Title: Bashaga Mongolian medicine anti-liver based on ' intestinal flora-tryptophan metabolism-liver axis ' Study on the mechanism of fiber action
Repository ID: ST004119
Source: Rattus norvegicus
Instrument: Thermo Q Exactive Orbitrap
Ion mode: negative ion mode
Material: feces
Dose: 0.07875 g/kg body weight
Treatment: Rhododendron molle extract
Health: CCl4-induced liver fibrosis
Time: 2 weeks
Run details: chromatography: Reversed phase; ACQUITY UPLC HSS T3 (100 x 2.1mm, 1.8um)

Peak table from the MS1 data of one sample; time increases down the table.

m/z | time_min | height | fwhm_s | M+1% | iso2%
333.9380 | 9.03 | 3.4e4 | 22 | - | -
363.2212 | 9.03 | 3.3e4 | 9 | - | -
257.8463 | 9.03 | 2.8e4 | 24 | - | -
477.3582 | 9.07 | 5.3e5 | 11 | 27 | -
271.2277 | 9.07 | 5.0e5 | 11 | 15 | -
463.3793 | 9.07 | 3.9e5 | 19 | 37 | -
521.2936 | 9.07 | 1.3e5 | 21 | 39 | -
410.2521 | 9.07 | 1.2e5 | 15 | - | -
283.1703 | 9.07 | 1.2e5 | 6 | - | -
496.3748 | 9.07 | 1.1e5 | 9 | - | -
430.2997 | 9.07 | 8.9e4 | 11 | - | -
442.1896 | 9.07 | 7.5e4 | 11 | - | -
517.0567 | 9.07 | 7.5e4 | 11 | - | -
473.3632 | 9.07 | 6.9e4 | 11 | - | -
333.1354 | 9.07 | 6.8e4 | 19 | - | -
419.3169 | 9.07 | 6.6e4 | 9 | - | -
515.0596 | 9.07 | 6.1e4 | 11 | - | -
160.9345 | 9.07 | 5.9e4 | 73 | - | -
427.2423 | 9.07 | 4.7e4 | 15 | - | -
655.3457 | 9.07 | 4.2e4 | 15 | - | -
577.2811 | 9.07 | 3.7e4 | 17 | - | -
426.1208 | 9.10 | 4.1e5 | 9 | - | -
298.2386 | 9.10 | 2.2e5 | 11 | - | -
118.9256 | 9.10 | 2.1e5 | 61 | - | -
420.1550 | 9.10 | 2.0e5 | 6 | - | -
425.1270 | 9.10 | 1.5e5 | 9 | - | -
331.2312 | 9.10 | 1.1e5 | 22 | - | -
347.2589 | 9.10 | 1.0e5 | 26 | - | -
507.3169 | 9.10 | 8.4e4 | 9 | - | -
582.3827 | 9.10 | 8.4e4 | 9 | - | -
621.4363 | 9.10 | 7.2e4 | 54 | - | -
405.1771 | 9.10 | 7.0e4 | 6 | - | -
763.5365 | 9.10 | 5.9e4 | 34 | - | -
327.2540 | 9.10 | 5.8e4 | 9 | - | -
116.9229 | 9.10 | 5.4e4 | 35 | - | -
526.3743 | 9.10 | 5.1e4 | 9 | - | -
527.3391 | 9.10 | 4.9e4 | 13 | - | -
179.8408 | 9.10 | 4.9e4 | 15 | - | -
712.4556 | 9.10 | 4.3e4 | 9 | - | -
494.1894 | 9.14 | 5.4e5 | 9 | - | -
521.2203 | 9.14 | 4.9e5 | 9 | - | -
538.1283 | 9.14 | 3.6e5 | 9 | - | -
536.1320 | 9.14 | 3.4e5 | 9 | - | -
601.4105 | 9.14 | 2.1e5 | 13 | - | -
350.1256 | 9.14 | 1.2e5 | 13 | - | -
301.0331 | 9.14 | 7.7e4 | 51 | - | -
499.3567 | 9.14 | 7.0e4 | 21 | - | -
177.8439 | 9.14 | 6.3e4 | 21 | - | -
498.3547 | 9.14 | 5.8e4 | 9 | - | -
520.2126 | 9.14 | 4.9e4 | 9 | - | -
550.2819 | 9.14 | 2.9e4 | 15 | - | -
459.3480 | 9.17 | 4.7e5 | 9 | 33 | -
504.2183 | 9.17 | 1.9e5 | 9 | 45 | -
477.2803 | 9.17 | 8.1e4 | 19 | - | -
509.3840 | 9.17 | 4.8e4 | 17 | - | -
609.4724 | 9.17 | 3.9e4 | 30 | - | -
250.1445 | 9.21 | 5.2e5 | 6 | - | -
459.3119 | 9.21 | 2.2e5 | 11 | - | -
489.3582 | 9.21 | 1.4e5 | 11 | - | -
249.1493 | 9.21 | 1.2e5 | 11 | - | -
435.3480 | 9.21 | 1.0e5 | 15 | - | -
387.2898 | 9.21 | 8.8e4 | 11 | - | -
519.2780 | 9.21 | 8.2e4 | 11 | - | -
461.3273 | 9.25 | 2.1e5 | 11 | - | -
437.3634 | 9.25 | 1.4e5 | 52 | - | -
603.4254 | 9.25 | 7.4e4 | 28 | - | -
567.0961 | 9.25 | 7.0e4 | 15 | - | -
434.1526 | 9.28 | 4.5e5 | 11 | - | -
621.5076 | 9.28 | 4.4e5 | 6 | - | -
335.2359 | 9.28 | 4.3e5 | 8 | - | -
467.1722 | 9.28 | 4.2e5 | 13 | 22 | 22
453.3011 | 9.28 | 4.2e5 | 8 | - | -
442.2955 | 9.28 | 3.6e5 | 8 | 20 | -
447.1896 | 9.28 | 3.5e5 | 13 | 26 | 42
479.3373 | 9.28 | 3.3e5 | 19 | - | -
464.0938 | 9.28 | 2.9e5 | 11 | 16 | -
440.1867 | 9.28 | 2.9e5 | 11 | - | -
499.1094 | 9.28 | 2.6e5 | 11 | 47 | -
153.8675 | 9.28 | 2.4e5 | 121 | - | -
546.2524 | 9.28 | 2.4e5 | 6 | - | -
568.3617 | 9.28 | 1.9e5 | 8 | - | -
389.1550 | 9.28 | 1.7e5 | 13 | - | -
436.1500 | 9.28 | 1.5e5 | 6 | - | -
501.3197 | 9.28 | 1.4e5 | 8 | - | -
580.3330 | 9.28 | 1.2e5 | 15 | - | -
428.1178 | 9.28 | 1.2e5 | 17 | - | -
464.1792 | 9.28 | 1.1e5 | 8 | - | -
442.1656 | 9.28 | 1.1e5 | 17 | - | -
500.1561 | 9.28 | 1.0e5 | 8 | - | -
451.2074 | 9.28 | 1.0e5 | 8 | - | -
535.1585 | 9.28 | 5.1e4 | 19 | - | -
561.3859 | 9.28 | 4.2e4 | 13 | - | -
384.3562 | 9.28 | 3.5e4 | 36 | - | -
653.4436 | 9.32 | 5.1e5 | 8 | - | -
491.3385 | 9.32 | 4.1e5 | 8 | 31 | -
701.4497 | 9.32 | 3.3e5 | 8 | - | -
428.1868 | 9.32 | 3.2e5 | 13 | - | -
383.2204 | 9.32 | 3.1e5 | 11 | - | -
443.3163 | 9.32 | 3.0e5 | 8 | - | -
298.2389 | 9.32 | 3.0e5 | 8 | - | -
467.1570 | 9.32 | 2.4e5 | 13 | - | -
444.1810 | 9.32 | 1.8e5 | 13 | - | -
403.1794 | 9.32 | 1.7e5 | 8 | - | -
299.3990 | 9.32 | 1.4e5 | 13 | - | -
543.3723 | 9.32 | 1.3e5 | 15 | - | -
527.3039 | 9.32 | 1.2e5 | 26 | 42 | -
705.5289 | 9.32 | 1.1e5 | 11 | - | -
429.2168 | 9.32 | 1.0e5 | 19 | - | -
562.4216 | 9.32 | 9.4e4 | 11 | - | -
493.2626 | 9.32 | 8.0e4 | 15 | - | -
341.1950 | 9.32 | 3.2e4 | 15 | - | -
539.3038 | 9.32 | 2.8e4 | 26 | - | -
539.3355 | 9.35 | 4.0e5 | 8 | 34 | -
451.3277 | 9.35 | 3.2e5 | 17 | 29 | -
512.2681 | 9.35 | 3.1e5 | 8 | - | -
433.2959 | 9.35 | 2.8e5 | 11 | - | -
118.9256 | 9.35 | 2.7e5 | 36 | - | -
461.3635 | 9.35 | 2.6e5 | 11 | 25 | -
507.3687 | 9.35 | 2.1e5 | 32 | 35 | -
455.3163 | 9.35 | 1.8e5 | 8 | - | -
475.3402 | 9.35 | 1.7e5 | 13 | - | -
745.4352 | 9.35 | 1.5e5 | 8 | - | -
529.3203 | 9.35 | 1.1e5 | 19 | - | -
458.2951 | 9.35 | 7.2e4 | 19 | - | -
482.1680 | 9.35 | 5.7e4 | 11 | - | -
129.9746 | 9.39 | 2.5e5 | 90 | - | -
503.2098 | 9.39 | 1.9e5 | 11 | - | -
447.3122 | 9.39 | 1.9e5 | 9 | - | -
360.2546 | 9.39 | 1.0e5 | 15 | - | -
515.3371 | 9.39 | 5.0e4 | 13 | - | -
579.4257 | 9.39 | 4.4e4 | 43 | - | -
441.2313 | 9.39 | 3.3e4 | 11 | - | -
604.1945 | 9.42 | 4.5e5 | 8 | 38 | 95
568.2175 | 9.42 | 4.5e5 | 8 | - | -
150.8884 | 9.42 | 3.4e5 | 19 | - | -
570.2145 | 9.42 | 3.2e5 | 8 | - | -
336.2544 | 9.42 | 3.1e5 | 9 | - | -
243.8990 | 9.42 | 2.9e5 | 41 | - | -
667.4210 | 9.42 | 2.8e5 | 8 | 48 | -
118.8984 | 9.42 | 2.5e5 | 30 | - | -
476.2629 | 9.42 | 2.0e5 | 9 | 31 | -
245.8945 | 9.42 | 1.3e5 | 30 | - | -
170.8323 | 9.42 | 1.3e5 | 8 | - | -
152.8855 | 9.42 | 1.1e5 | 17 | - | -
138.8889 | 9.42 | 1.1e5 | 32 | - | -
171.9459 | 9.42 | 1.1e5 | 53 | - | -
120.8955 | 9.42 | 1.0e5 | 11 | - | -
535.3092 | 9.42 | 9.7e4 | 13 | - | -
129.9351 | 9.42 | 9.6e4 | 15 | - | -
216.8798 | 9.42 | 9.2e4 | 13 | - | -
598.2956 | 9.42 | 8.8e4 | 6 | - | -
585.4161 | 9.42 | 8.2e4 | 8 | - | -
439.2856 | 9.42 | 6.5e4 | 6 | - | -
394.8905 | 9.42 | 6.2e4 | 38 | - | -
148.9691 | 9.42 | 5.8e4 | 52 | - | -
371.2258 | 9.42 | 4.6e4 | 13 | - | -
321.0435 | 9.42 | 4.3e4 | 11 | - | -
413.2676 | 9.46 | 4.7e5 | 9 | 22 | -
551.3436 | 9.46 | 2.8e5 | 9 | 24 | -
459.2731 | 9.46 | 2.5e5 | 9 | - | -
425.3385 | 9.46 | 2.4e5 | 6 | - | -
583.4576 | 9.46 | 2.3e5 | 9 | - | -
409.2958 | 9.46 | 2.3e5 | 9 | - | -
173.9252 | 9.46 | 1.6e5 | 17 | - | -
463.2158 | 9.46 | 1.6e5 | 9 | - | -
399.2668 | 9.46 | 1.5e5 | 9 | - | -
345.2436 | 9.46 | 9.8e4 | 6 | - | -
405.3015 | 9.46 | 9.4e4 | 9 | - | -
163.8963 | 9.46 | 6.7e4 | 17 | - | -
218.8759 | 9.46 | 4.9e4 | 11 | - | -
532.9249 | 9.46 | 3.9e4 | 9 | - | -
207.1021 | 9.46 | 3.7e4 | 34 | - | -
112.9843 | 9.49 | 5.3e5 | 108 | - | -
312.2543 | 9.49 | 2.8e5 | 11 | - | -
431.3165 | 9.49 | 2.4e5 | 19 | - | -
293.2485 | 9.49 | 1.8e5 | 17 | - | -
531.3766 | 9.49 | 1.6e5 | 6 | - | -
421.3321 | 9.49 | 8.0e4 | 19 | - | -
326.9031 | 9.49 | 6.6e4 | 41 | - | -
480.3410 | 9.49 | 4.5e4 | 17 | - | -
336.8584 | 9.49 | 4.1e4 | 17 | - | -
361.2587 | 9.49 | 4.0e4 | 11 | - | -
191.9456 | 9.49 | 3.7e4 | 21 | - | -
354.1139 | 9.49 | 3.3e4 | 11 | - | -
338.8591 | 9.49 | 3.2e4 | 26 | - | -
551.3949 | 9.49 | 3.0e4 | 21 | - | -
521.3328 | 9.53 | 5.1e5 | 13 | 32 | 7
257.2120 | 9.53 | 3.5e5 | 8 | 18 | -
473.3271 | 9.53 | 3.0e5 | 15 | 36 | -
401.2697 | 9.53 | 1.8e5 | 13 | 27 | -
501.3200 | 9.53 | 1.4e5 | 15 | - | -
647.3616 | 9.53 | 1.2e5 | 17 | 49 | -
591.3187 | 9.53 | 1.2e5 | 9 | - | -
535.4003 | 9.53 | 1.2e5 | 32 | - | -
447.3479 | 9.53 | 1.1e5 | 8 | - | -
384.1609 | 9.53 | 9.4e4 | 43 | - | -
541.3179 | 9.53 | 6.7e4 | 13 | - | -
499.3090 | 9.53 | 6.7e4 | 19 | - | -
332.0850 | 9.53 | 6.0e4 | 15 | - | -
435.3383 | 9.53 | 4.8e4 | 11 | - | -
